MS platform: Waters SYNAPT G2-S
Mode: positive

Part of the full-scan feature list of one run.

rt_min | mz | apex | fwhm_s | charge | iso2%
3.47 | 329.214 | 4.7e2 | 45 | - | -
3.47 | 357.188 | 4.2e2 | 40 | - | -
3.55 | 455.223 | 1.7e3 | 16 | - | -
3.55 | 288.126 | 1.1e3 | 23 | - | -
3.55 | 207.111 | 5.5e2 | 36 | - | -
3.55 | 195.087 | 3.7e2 | 32 | - | -
3.61 | 447.197 | 1.9e3 | 33 | - | -
3.61 | 309.168 | 1.8e3 | 20 | - | -
3.61 | 427.163 | 1.1e3 | 28 | - | -
3.61 | 181.071 | 9.3e2 | 43 | - | -
3.61 | 321.168 | 6.7e2 | 23 | - | -
3.61 | 427.230 | 5.5e2 | 33 | - | -
3.61 | 193.930 | 3.4e2 | 33 | - | -
3.68 | 316.213 | 2.4e3 | 16 | - | -
3.68 | 149.060 | 2.0e3 | 20 | - | -
3.68 | 365.120 | 1.4e3 | 40 | - | -
3.68 | 371.131 | 1.3e3 | 21 | - | -
3.68 | 151.112 | 1.0e3 | 28 | - | -
3.68 | 416.076 | 8.5e2 | 28 | - | -
3.74 | 209.154 | 2.2e3 | 28 | - | -
3.74 | 137.097 | 1.8e3 | 23 | - | -
3.74 | 255.120 | 1.4e3 | 16 | - | -
3.74 | 267.158 | 1.4e3 | 52 | - | -
3.74 | 401.140 | 1.0e3 | 32 | - | -
3.74 | 305.137 | 8.0e2 | 72 | - | -
3.74 | 144.992 | 7.7e2 | 76 | - | -
3.74 | 165.128 | 4.3e2 | 40 | - | -
3.82 | 363.142 | 1.1e3 | 23 | - | -
3.82 | 499.122 | 8.7e2 | 20 | - | -
3.82 | 274.143 | 7.4e2 | 23 | - | -
3.82 | 115.056 | 4.7e2 | 33 | - | -
3.82 | 273.113 | 4.6e2 | 36 | - | -
3.82 | 269.913 | 3.2e2 | 33 | - | -
3.88 | 229.082 | 2.4e3 | 16 | - | -
3.88 | 271.152 | 1.9e3 | 36 | - | -
3.88 | 165.055 | 1.9e3 | 16 | - | -
3.88 | 211.131 | 1.8e3 | 23 | - | -
3.88 | 223.097 | 1.7e3 | 16 | - | -
3.88 | 497.126 | 1.6e3 | 15 | - | -
3.88 | 295.188 | 1.3e3 | 15 | - | -
3.88 | 152.987 | 7.5e2 | 20 | - | -
3.88 | 205.083 | 5.8e2 | 28 | - | -
3.88 | 214.987 | 4.9e2 | 36 | - | -
3.88 | 196.977 | 3.6e2 | 20 | - | -
3.94 | 407.133 | 2.1e3 | 15 | - | -
3.94 | 251.127 | 1.9e3 | 15 | - | -
3.94 | 189.091 | 1.7e3 | 23 | - | -
3.94 | 147.045 | 6.4e2 | 15 | - | -
3.94 | 487.188 | 6.0e2 | 16 | - | -
4.02 | 173.133 | 1.8e3 | 16 | - | -
4.02 | 443.154 | 1.4e3 | 32 | - | -
4.02 | 179.064 | 4.2e2 | 132 | - | -
4.07 | 199.022 | 2.1e3 | 25 | - | -
4.07 | 205.123 | 1.9e3 | 16 | - | -
4.07 | 423.127 | 1.2e3 | 36 | - | -
4.07 | 154.967 | 1.2e3 | 20 | - | -
4.07 | 113.940 | 1.0e3 | 21 | - | -
4.07 | 110.976 | 4.5e2 | 61 | - | -
4.07 | 282.222 | 4.2e2 | 124 | - | -
4.15 | 385.147 | 2.2e3 | 20 | - | -
4.15 | 196.913 | 3.7e2 | 41 | - | -
4.15 | 184.885 | 3.5e2 | 36 | - | -
4.21 | 182.058 | 2.0e3 | 16 | - | -
4.21 | 151.076 | 1.9e3 | 28 | - | -
4.21 | 399.163 | 1.5e3 | 23 | - | -
4.21 | 171.101 | 6.5e2 | 36 | - | -
4.21 | 235.092 | 5.4e2 | 41 | - | -
4.21 | 453.174 | 3.3e2 | 65 | - | -
4.29 | 217.160 | 8.0e2 | 36 | - | -
4.29 | 337.163 | 7.7e2 | 33 | - | -
4.29 | 523.253 | 7.7e2 | 32 | - | -
4.29 | 279.157 | 4.6e2 | 60 | - | -
4.35 | 167.107 | 2.0e3 | 20 | - | -
4.35 | 397.146 | 1.8e3 | 25 | - | -
4.35 | 185.117 | 1.7e3 | 12 | - | -
4.35 | 289.128 | 7.6e2 | 28 | - | -
4.35 | 175.148 | 6.3e2 | 32 | - | -
4.35 | 373.149 | 3.8e2 | 36 | - | -
4.41 | 265.123 | 2.1e3 | 20 | - | -
4.41 | 413.142 | 1.9e3 | 23 | - | -
4.41 | 311.126 | 1.3e3 | 23 | - | -
4.41 | 237.111 | 1.2e3 | 36 | - | -
4.41 | 455.186 | 9.9e2 | 25 | - | -
4.49 | 446.087 | 2.4e3 | 33 | - | -
4.49 | 173.133 | 2.1e3 | 25 | - | -
4.49 | 217.088 | 2.0e3 | 17 | - | -
4.49 | 159.081 | 2.0e3 | 28 | - | -
4.49 | 301.162 | 2.0e3 | 23 | - | -
4.49 | 141.071 | 1.9e3 | 20 | - | -
4.49 | 121.102 | 1.9e3 | 20 | - | -
4.49 | 171.118 | 1.8e3 | 20 | - | -
4.49 | 109.102 | 1.7e3 | 20 | - | -
4.49 | 189.128 | 1.7e3 | 25 | - | -
4.49 | 240.125 | 1.7e3 | 36 | - | -
4.49 | 145.065 | 1.7e3 | 25 | - | -
4.49 | 115.055 | 1.7e3 | 17 | - | -
4.49 | 237.149 | 1.6e3 | 24 | - | -
4.49 | 293.171 | 1.5e3 | 20 | - | -
4.49 | 199.112 | 1.5e3 | 41 | - | -
4.49 | 207.138 | 1.4e3 | 25 | - | -
4.49 | 217.123 | 1.4e3 | 40 | - | -
4.49 | 173.096 | 1.3e3 | 17 | - | -
4.49 | 203.144 | 1.3e3 | 17 | - | -
4.49 | 263.128 | 1.1e3 | 24 | - | -
4.49 | 281.135 | 9.0e2 | 33 | - | -
4.49 | 151.112 | 8.0e2 | 17 | - | -
4.49 | 215.107 | 7.6e2 | 36 | - | -
4.49 | 175.076 | 5.5e2 | 17 | - | -
4.49 | 170.060 | 4.8e2 | 21 | - | -
4.55 | 451.154 | 2.5e3 | 25 | - | -
4.55 | 195.137 | 2.3e3 | 20 | - | -
4.55 | 469.203 | 2.2e3 | 23 | - | -
4.55 | 175.112 | 2.0e3 | 13 | - | -
4.55 | 460.103 | 1.8e3 | 12 | - | -
4.55 | 219.102 | 1.7e3 | 20 | - | -
4.55 | 107.050 | 1.4e3 | 20 | - | -
4.55 | 259.094 | 1.4e3 | 28 | - | -
4.55 | 467.182 | 2.5e2 | 60 | - | -
4.63 | 221.117 | 1.3e3 | 16 | - | -
4.63 | 218.929 | 1.1e3 | 172 | - | -
4.68 | 387.165 | 1.1e3 | 21 | - | -
4.68 | 407.129 | 8.0e2 | 25 | - | -
4.68 | 193.132 | 4.8e2 | 51 | - | -
4.68 | 215.017 | 2.8e2 | 59 | - | -
4.76 | 291.121 | 2.4e3 | 20 | - | -
4.76 | 407.108 | 2.0e3 | 23 | - | -
4.76 | 281.078 | 2.0e3 | 25 | - | -
4.76 | 306.097 | 1.9e3 | 15 | - | -
4.76 | 219.138 | 1.6e3 | 15 | - | -
4.76 | 273.111 | 1.6e3 | 15 | - | -
4.76 | 453.166 | 1.3e3 | 33 | - | -
4.76 | 453.104 | 1.3e3 | 20 | - | -
4.76 | 488.247 | 8.3e2 | 20 | - | -
4.76 | 223.094 | 7.0e2 | 20 | - | -
4.76 | 469.166 | 3.1e2 | 28 | - | -
4.82 | 281.173 | 6.3e2 | 41 | - | -
4.82 | 194.118 | 6.1e2 | 61 | - | -
4.82 | 232.993 | 4.4e2 | 31 | - | -
4.88 | 190.934 | 1.8e3 | 181 | - | -
4.88 | 191.144 | 1.6e3 | 28 | - | -
4.88 | 341.088 | 8.3e2 | 16 | - | -
4.88 | 207.110 | 8.0e2 | 36 | - | -
4.88 | 307.152 | 5.2e2 | 33 | - | -
4.88 | 181.933 | 4.8e2 | 152 | - | -
4.88 | 356.244 | 4.2e2 | 33 | - | -
4.88 | 116.951 | 4.1e2 | 64 | - | -
4.88 | 138.990 | 3.4e2 | 59 | - | -
4.88 | 222.960 | 3.2e2 | 44 | - | -
4.88 | 143.960 | 2.8e2 | 64 | - | -
4.88 | 280.096 | 2.2e2 | 40 | - | -
4.88 | 182.962 | 1.9e2 | 36 | - | -
4.96 | 268.911 | 1.5e3 | 141 | - | -
4.96 | 125.987 | 1.4e3 | 150 | - | -
4.96 | 112.956 | 8.9e2 | 201 | - | -
4.96 | 250.900 | 6.2e2 | 76 | - | -
4.96 | 214.918 | 4.2e2 | 79 | - | -
4.96 | 196.911 | 3.8e2 | 40 | - | -
4.96 | 201.888 | 3.6e2 | 56 | - | -
5.01 | 253.142 | 2.4e3 | 16 | - | -
5.01 | 165.091 | 2.1e3 | 28 | - | -
5.01 | 457.204 | 2.1e3 | 31 | - | -
5.01 | 151.076 | 1.2e3 | 23 | - | -
5.01 | 209.929 | 7.8e2 | 144 | - | -
5.01 | 371.202 | 4.7e2 | 31 | - | -
5.01 | 309.937 | 4.5e2 | 68 | - | -
5.01 | 117.960 | 4.3e2 | 53 | - | -
5.01 | 193.916 | 3.3e2 | 59 | - | -
5.01 | 263.164 | 2.4e2 | 33 | - | -
5.09 | 341.032 | 2.5e3 | 25 | - | -
5.09 | 592.061 | 2.2e3 | 25 | - | -
5.09 | 285.076 | 2.1e3 | 25 | - | -
5.09 | 476.248 | 1.6e3 | 16 | - | -
5.09 | 149.060 | 1.4e3 | 25 | - | -
5.09 | 137.061 | 1.3e3 | 25 | - | -
5.09 | 191.108 | 1.2e3 | 20 | - | -
5.09 | 289.103 | 9.2e2 | 25 | - | -
5.09 | 214.987 | 8.4e2 | 21 | - | -
5.15 | 385.147 | 1.9e3 | 20 | - | -
5.15 | 409.183 | 1.6e3 | 28 | - | -
5.15 | 306.097 | 1.4e3 | 28 | - | -
5.15 | 130.967 | 7.5e2 | 202 | - | -
5.15 | 437.215 | 5.3e2 | 25 | - | -
5.15 | 220.935 | 2.7e2 | 31 | - | -
5.15 | 122.028 | 2.0e2 | 28 | - | -
5.15 | 230.889 | 2.0e2 | 28 | - | -
5.15 | 471.184 | 1.8e2 | 25 | - | -
5.23 | 141.959 | 1.2e3 | 214 | - | -
5.23 | 136.932 | 1.0e3 | 119 | - | -
5.23 | 142.967 | 9.3e2 | 104 | - | -
5.23 | 223.908 | 8.2e2 | 133 | - | -
5.23 | 167.917 | 6.5e2 | 64 | - | -
5.23 | 145.930 | 4.4e2 | 59 | - | -
5.23 | 184.886 | 4.2e2 | 68 | - | -
5.23 | 199.180 | 3.4e2 | 77 | - | -
5.23 | 411.232 | 2.9e2 | 23 | - | -
5.29 | 383.131 | 1.7e3 | 20 | - | -
5.29 | 208.944 | 9.3e2 | 43 | - | -
5.29 | 114.971 | 8.4e2 | 101 | - | -
5.29 | 144.994 | 8.4e2 | 44 | - | -
5.29 | 274.143 | 8.3e2 | 15 | - | -
5.29 | 245.895 | 7.4e2 | 59 | - | -
5.29 | 317.147 | 6.2e2 | 28 | - | -
5.29 | 192.949 | 5.0e2 | 169 | - | -
5.29 | 179.918 | 4.7e2 | 165 | - | -
5.29 | 124.956 | 4.6e2 | 152 | - | -
5.29 | 116.976 | 4.1e2 | 144 | - | -
5.29 | 177.959 | 3.4e2 | 40 | - | -
5.29 | 197.909 | 2.9e2 | 36 | - | -
5.29 | 287.918 | 2.8e2 | 36 | - | -
5.34 | 233.079 | 1.4e3 | 15 | - | -
5.34 | 159.957 | 1.0e3 | 101 | - | -
5.34 | 158.962 | 1.0e3 | 164 | - | -
5.34 | 144.993 | 9.7e2 | 129 | - | -
5.34 | 236.939 | 9.7e2 | 177 | - | -
5.34 | 191.941 | 8.8e2 | 76 | - | -
5.34 | 209.940 | 7.4e2 | 63 | - | -
5.34 | 149.024 | 4.8e2 | 40 | - | -
5.34 | 101.940 | 3.5e2 | 33 | - | -
5.34 | 277.143 | 3.0e2 | 48 | - | -
5.42 | 235.169 | 1.3e3 | 16 | - | -
5.42 | 433.184 | 1.3e3 | 28 | - | -
5.42 | 151.923 | 1.3e3 | 84 | - | -
5.42 | 245.077 | 8.1e2 | 33 | - | -
5.42 | 309.183 | 7.8e2 | 28 | - | -
5.42 | 237.935 | 6.1e2 | 76 | - | -
5.42 | 196.914 | 3.3e2 | 64 | - | -
5.42 | 286.922 | 3.2e2 | 56 | - | -
5.42 | 177.903 | 2.1e2 | 48 | - | -
5.42 | 332.095 | 2.0e2 | 36 | - | -
5.48 | 223.095 | 1.5e3 | 33 | - | -
5.48 | 239.061 | 7.4e2 | 28 | - | -
5.48 | 231.099 | 5.4e2 | 40 | - | -
5.48 | 357.842 | 3.0e2 | 44 | - | -
5.56 | 229.123 | 2.2e3 | 23 | - | -
5.56 | 126.972 | 1.3e3 | 223 | - | -
5.56 | 334.203 | 9.7e2 | 33 | - | -
5.56 | 117.935 | 8.8e2 | 157 | - | -
5.56 | 316.212 | 4.8e2 | 31 | - | -
5.56 | 399.159 | 4.3e2 | 36 | - | -
5.56 | 279.157 | 4.0e2 | 40 | - | -
5.56 | 237.932 | 3.5e2 | 51 | - | -
5.56 | 213.923 | 2.9e2 | 48 | - | -
5.56 | 111.969 | 2.8e2 | 64 | - | -
5.62 | 137.097 | 1.1e3 | 37 | - | -
5.69 | 407.132 | 1.9e3 | 36 | 1 | -
5.69 | 229.085 | 6.3e2 | 16 | - | -
5.75 | 409.183 | 2.3e3 | 28 | - | -
5.75 | 345.188 | 2.1e3 | 16 | 1 | -
5.75 | 486.233 | 1.4e3 | 25 | - | -
5.75 | 391.134 | 1.3e3 | 37 | - | -
5.75 | 194.119 | 6.4e2 | 37 | - | -
5.81 | 125.097 | 2.2e3 | 15 | - | -
5.81 | 211.132 | 1.5e3 | 15 | - | -
5.89 | 474.173 | 2.4e3 | 13 | - | -
5.89 | 317.124 | 4.8e2 | 37 | - | -
5.89 | 274.094 | 4.2e2 | 33 | - | -
5.95 | 237.185 | 2.1e3 | 37 | - | -
5.95 | 291.157 | 1.5e3 | 29 | - | -
6.03 | 281.136 | 1.7e3 | 25 | - | -
6.03 | 467.190 | 1.3e3 | 41 | - | -
6.03 | 236.169 | 1.0e3 | 82 | - | -
6.03 | 217.105 | 7.5e2 | 45 | - | -
6.09 | 259.130 | 2.0e3 | 24 | - | -
6.09 | 427.155 | 1.7e3 | 42 | - | -
6.09 | 429.148 | 1.6e3 | 49 | - | -
6.09 | 159.081 | 1.1e3 | 29 | - | -
6.09 | 395.205 | 8.9e2 | 20 | - | -
6.09 | 373.182 | 7.1e2 | 40 | - | -
6.17 | 523.253 | 2.4e3 | 20 | - | -
6.17 | 128.063 | 2.1e3 | 49 | - | -
6.17 | 143.086 | 1.7e3 | 61 | - | -
6.17 | 123.045 | 1.6e3 | 24 | - | -
6.17 | 129.070 | 1.6e3 | 66 | - | -
6.17 | 177.092 | 1.3e3 | 29 | - | -
6.17 | 401.176 | 1.1e3 | 45 | - | -
6.17 | 397.255 | 1.0e3 | 20 | - | -
6.23 | 105.070 | 2.4e3 | 66 | - | -
6.23 | 118.066 | 2.0e3 | 66 | - | -
6.29 | 171.117 | 1.8e3 | 46 | - | -
6.29 | 155.086 | 1.7e3 | 58 | - | -
6.29 | 254.199 | 1.6e3 | 29 | - | -
6.29 | 297.183 | 1.6e3 | 34 | - | -
6.29 | 175.112 | 1.5e3 | 66 | - | -
6.29 | 157.102 | 1.5e3 | 75 | - | -
6.29 | 169.101 | 1.4e3 | 33 | - | -
6.29 | 211.148 | 1.3e3 | 46 | - | -
6.29 | 175.149 | 1.3e3 | 86 | - | -
6.29 | 209.117 | 1.2e3 | 37 | - | -
6.29 | 197.133 | 1.2e3 | 54 | - | -
6.29 | 225.164 | 1.1e3 | 37 | - | -
6.37 | 395.241 | 2.4e3 | 25 | - | -
6.37 | 239.164 | 2.3e3 | 42 | - | -
6.37 | 137.060 | 2.1e3 | 29 | - | -
6.37 | 161.060 | 1.7e3 | 41 | - | -
6.37 | 412.166 | 1.7e3 | 61 | - | -
6.37 | 160.052 | 1.3e3 | 29 | - | -
6.37 | 131.050 | 1.3e3 | 37 | - | -
6.37 | 283.152 | 1.2e3 | 53 | - | -
6.37 | 152.063 | 1.1e3 | 41 | - | -
6.37 | 379.174 | 1.1e3 | 24 | - | -
6.43 | 281.172 | 2.1e3 | 33 | - | -
6.43 | 381.190 | 2.0e3 | 29 | - | -
6.43 | 451.158 | 1.8e3 | 33 | - | -
6.43 | 351.214 | 1.5e3 | 42 | - | -
6.43 | 351.179 | 1.4e3 | 51 | - | -
6.43 | 232.997 | 1.2e3 | 71 | - | -
6.43 | 247.096 | 1.0e3 | 33 | - | -
6.43 | 237.111 | 9.2e2 | 46 | - | -
6.51 | 273.185 | 2.3e3 | 21 | - | -
6.51 | 305.173 | 2.2e3 | 33 | - | -
6.51 | 355.135 | 2.0e3 | 41 | - | -
6.51 | 427.193 | 1.8e3 | 37 | - | -
6.51 | 177.164 | 1.4e3 | 46 | - | -
6.51 | 114.067 | 1.2e3 | 46 | - | -
6.51 | 213.088 | 1.2e3 | 20 | - | -
6.51 | 316.158 | 1.1e3 | 24 | - | -
6.51 | 425.179 | 1.1e3 | 53 | - | -
6.51 | 275.201 | 1.1e3 | 54 | - | -
6.51 | 291.196 | 1.1e3 | 66 | - | -
6.51 | 345.168 | 7.0e2 | 34 | - | -
6.57 | 277.179 | 2.3e3 | 20 | - | -
6.57 | 173.097 | 2.0e3 | 29 | - | -
6.57 | 247.169 | 2.0e3 | 70 | - | -
6.57 | 141.071 | 2.0e3 | 66 | - | -
6.57 | 337.163 | 1.8e3 | 34 | - | -
6.57 | 199.148 | 1.7e3 | 66 | - | -
6.57 | 185.133 | 1.6e3 | 71 | - | -
6.57 | 527.246 | 1.3e3 | 37 | - | -
6.57 | 189.128 | 1.2e3 | 75 | - | -
6.57 | 307.152 | 7.6e2 | 49 | - | -
6.65 | 344.188 | 2.5e3 | 41 | - | -
6.65 | 263.164 | 2.4e3 | 34 | - | -
6.65 | 217.159 | 2.1e3 | 58 | - | -
6.65 | 261.148 | 2.1e3 | 25 | - | -
6.65 | 433.183 | 2.1e3 | 58 | - | -
6.65 | 339.178 | 1.3e3 | 61 | - | -
6.65 | 215.143 | 9.6e2 | 66 | - | -
6.65 | 229.159 | 9.6e2 | 78 | - | -
6.65 | 367.209 | 8.9e2 | 86 | - | -
6.71 | 221.154 | 2.3e3 | 75 | - | -
6.71 | 551.283 | 1.9e3 | 16 | - | -
6.71 | 375.179 | 1.7e3 | 37 | - | -
6.71 | 109.102 | 1.6e3 | 66 | - | -
6.71 | 393.189 | 9.1e2 | 63 | - | -
6.71 | 428.279 | 6.7e2 | 36 | - | -
6.77 | 289.180 | 2.4e3 | 20 | - | -
6.77 | 147.117 | 2.3e3 | 78 | - | -
6.77 | 360.216 | 2.1e3 | 29 | - | -
6.77 | 319.152 | 1.8e3 | 63 | - | -
6.77 | 301.142 | 1.7e3 | 32 | - | -
6.77 | 401.216 | 1.6e3 | 20 | - | -
6.77 | 307.189 | 1.6e3 | 58 | - | -
6.77 | 261.184 | 1.6e3 | 58 | - | -
6.77 | 203.144 | 1.4e3 | 75 | - | -
6.77 | 193.122 | 1.4e3 | 34 | - | -
6.77 | 129.067 | 1.4e3 | 58 | - | -
6.77 | 461.176 | 1.2e3 | 25 | - | -
6.77 | 249.148 | 1.0e3 | 82 | - | -
6.77 | 123.081 | 9.1e2 | 29 | - | -
6.77 | 379.210 | 8.6e2 | 37 | - | -
6.85 | 235.169 | 2.5e3 | 46 | - | -
6.85 | 275.163 | 2.3e3 | 32 | - | -
6.85 | 177.128 | 1.8e3 | 70 | - | -
6.85 | 545.340 | 1.7e3 | 24 | - | -
6.85 | 326.137 | 1.5e3 | 25 | - | -
6.85 | 257.227 | 1.2e3 | 22 | - | -
6.85 | 379.245 | 1.1e3 | 20 | - | -
6.85 | 397.310 | 1.1e3 | 49 | - | -
6.85 | 285.222 | 8.2e2 | 37 | - | -
6.85 | 203.106 | 7.8e2 | 29 | - | -
6.85 | 287.164 | 6.8e2 | 29 | - | -
6.85 | 221.191 | 6.0e2 | 49 | - | -
6.91 | 137.133 | 2.5e3 | 17 | - | -
6.91 | 347.183 | 2.4e3 | 25 | - | -
6.91 | 553.261 | 2.2e3 | 34 | - | -
6.91 | 391.209 | 2.1e3 | 53 | - | -
6.91 | 509.235 | 2.1e3 | 17 | - | -
6.91 | 195.138 | 2.1e3 | 25 | - | -
6.91 | 309.166 | 2.0e3 | 24 | - | -
6.91 | 144.991 | 1.9e3 | 22 | - | -
6.91 | 245.154 | 1.8e3 | 49 | - | -
6.91 | 413.304 | 1.6e3 | 20 | - | -
6.91 | 425.215 | 1.5e3 | 41 | - | -
6.91 | 446.290 | 1.2e3 | 36 | - | -
6.91 | 375.215 | 1.2e3 | 37 | - | -
6.91 | 537.265 | 1.1e3 | 41 | - | -
6.91 | 439.226 | 1.1e3 | 22 | - | -
6.91 | 243.212 | 9.5e2 | 41 | - | -
6.91 | 319.189 | 8.3e2 | 36 | - | -
6.99 | 149.133 | 2.0e3 | 32 | - | -
6.99 | 217.122 | 1.9e3 | 51 | - | -
6.99 | 414.269 | 1.2e3 | 34 | - | -
6.99 | 342.172 | 1.2e3 | 24 | - | -
6.99 | 421.220 | 1.0e3 | 29 | - | -
7.05 | 213.146 | 2.5e3 | 29 | - | -
7.05 | 463.193 | 2.1e3 | 36 | - | -
7.05 | 213.164 | 1.5e3 | 70 | - | -
7.05 | 559.324 | 1.4e3 | 57 | - | -
7.05 | 567.277 | 8.3e2 | 29 | - | -
7.13 | 523.286 | 2.2e3 | 25 | - | -
